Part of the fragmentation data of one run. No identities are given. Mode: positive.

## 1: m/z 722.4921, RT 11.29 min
495.264,14 | 496.269,3 | 551.328,11 | 552.336,3 | 607.388,12 | 608.396,6 | 663.453,7 | 664.460,4 | 685.437,100 | 686.441,29

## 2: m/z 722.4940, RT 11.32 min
439.203,5 | 495.264,11 | 496.273,3 | 551.330,13 | 552.323,5 | 607.389,8 | 608.399,5 | 663.450,9 | 685.436,100 | 686.438,33

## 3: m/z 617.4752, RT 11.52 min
168.000,3 | 393.977,6 | 415.975,3 | 475.997,7 | 477.985,10 | 540.007,25 | 558.022,9 | 559.517,100 | 560.518,33 | 561.526,14 | 615.576,8 | 617.467,5

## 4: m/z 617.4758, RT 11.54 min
331.956,4 | 351.960,3 | 371.962,3 | 393.971,6 | 415.972,7 | 455.983,10 | 475.988,7 | 477.983,12 | 540.003,30 | 558.022,8 | 559.518,100 | 560.520,41 | 561.525,7 | 615.583,9

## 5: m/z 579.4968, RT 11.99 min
90.977,6 | 216.923,5 | 231.097,5 | 255.224,4 | 576.424,5 | 579.494,100

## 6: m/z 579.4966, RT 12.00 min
216.921,8 | 576.419,5 | 577.388,8 | 579.497,100

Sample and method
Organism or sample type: Acinonyx jubatus
MS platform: maXis
Run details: treatment: pre-transition diet; health: healthy; material: feces
Title: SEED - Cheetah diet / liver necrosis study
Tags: cheetah, liver, diet, food, fecal
